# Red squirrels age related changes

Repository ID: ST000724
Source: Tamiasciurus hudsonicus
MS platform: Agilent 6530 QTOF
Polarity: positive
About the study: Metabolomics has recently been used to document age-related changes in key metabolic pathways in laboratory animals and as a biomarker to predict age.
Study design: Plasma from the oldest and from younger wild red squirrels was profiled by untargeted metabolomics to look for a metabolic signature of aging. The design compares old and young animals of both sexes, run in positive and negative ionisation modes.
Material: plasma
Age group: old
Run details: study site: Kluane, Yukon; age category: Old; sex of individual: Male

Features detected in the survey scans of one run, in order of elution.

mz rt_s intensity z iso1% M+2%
121.097 1156 3.9e3 - - -
135.117 1157 1.6e4 1 13 -
353.231 1157 9.3e3 1 21 -
311.157 1157 5.8e3 1 19 -
295.226 1157 5.2e3 - - -
109.101 1157 3.0e3 - - -
480.332 1157 3.0e3 1 36 -
223.206 1157 1.8e4 1 17 -
153.127 1157 1.5e4 1 14 -
144.585 1157 4.9e3 - - -
95.086 1157 4.0e3 - - -
151.148 1157 2.9e3 1 18 -
355.215 1158 3.3e3 - - -
395.207 1158 5.7e3 1 21 -
140.995 1158 3.1e3 - - -
142.967 1159 4.7e3 - - -
233.190 1161 7.1e3 1 25 -
281.174 1161 6.5e3 1 23 -
167.014 1162 7.1e3 - - -
241.181 1162 2.9e3 - - -
299.164 1162 1.1e4 1 24 -
294.209 1162 3.0e3 - - -
304.232 1163 4.5e3 - - -
140.993 1163 3.5e3 - - -
277.181 1164 3.2e3 - - -
423.204 1165 3.0e3 1 28 -
239.095 1166 1.7e4 2 28 -
263.201 1166 1.4e4 1 19 -
523.186 1166 8.8e3 1 31 9
493.153 1166 6.8e3 1 28 -
403.213 1166 6.7e3 1 28 -
483.199 1166 4.6e3 1 29 -
492.145 1166 4.2e3 - - -
477.184 1166 3.9e3 1 25 -
441.289 1166 3.5e3 - - -
899.438 1166 2.8e3 1 68 -
400.307 1166 1.6e4 1 27 6
421.223 1166 6.3e3 1 28 -
313.093 1166 5.9e3 1 19 -
401.307 1166 4.4e3 1 22 -
265.181 1166 3.3e3 - - -
316.232 1166 3.3e3 - - -
273.183 1169 2.8e3 - - -
267.160 1169 9.8e3 1 23 -
454.278 1171 4.7e3 1 26 -
309.207 1171 1.8e4 1 21 8
371.257 1171 4.0e3 - - -
235.168 1172 4.3e3 - - -
429.264 1172 2.8e3 1 30 -
607.311 1173 3.2e3 1 35 -
373.273 1173 3.9e3 1 27 -
512.335 1174 1.8e4 1 32 6
275.645 1174 3.7e3 - - -
534.317 1175 3.4e3 1 36 -
168.983 1175 3.1e3 - - -
359.220 1175 4.3e3 1 24 -
458.348 1177 6.7e3 1 36 15
317.213 1177 3.1e3 - - -
239.166 1177 3.5e3 - - -
303.159 1178 7.2e3 - - -
339.250 1178 3.8e3 - - -
121.100 1179 9.4e3 - - -
149.096 1179 4.2e3 - - -
181.123 1180 1.3e4 1 15 -
409.200 1181 3.2e3 - - -
289.184 1181 2.8e3 - - -
565.305 1181 7.3e3 1 33 11
983.679 1181 3.9e3 1 62 21
596.362 1181 3.1e3 - - -
289.188 1181 2.9e3 - - -
357.207 1182 4.9e3 1 29 -
265.179 1182 3.0e3 - - -
311.220 1182 3.3e3 1 24 -
404.338 1184 3.6e3 1 31 -
606.342 1184 1.8e4 1 40 13
301.216 1184 4.4e3 1 24 -
285.222 1184 3.9e3 - - -
143.961 1185 1.0e4 - - -
396.311 1185 7.4e3 1 31 -
333.203 1185 3.0e3 - - -
277.182 1186 4.7e3 - - -
291.196 1186 1.8e4 1 24 -
419.281 1186 5.7e3 1 36 -
513.321 1186 3.5e3 1 41 -
227.201 1187 6.5e3 - - -
479.336 1187 5.0e3 1 45 17
267.193 1188 9.6e3 1 16 -
315.232 1188 6.5e3 1 24 -
399.202 1188 4.7e3 - - -
113.964 1188 4.3e3 - - -
594.385 1188 3.7e3 - - -
435.199 1189 9.7e3 1 24 -
237.183 1189 3.5e3 - - -
354.285 1189 1.2e4 1 19 -
140.994 1190 3.2e3 - - -
337.234 1191 9.4e3 1 24 -
221.154 1191 5.8e3 1 20 -
199.170 1191 2.9e3 - - -
357.205 1191 5.7e3 1 26 -
239.165 1192 1.1e4 1 17 -
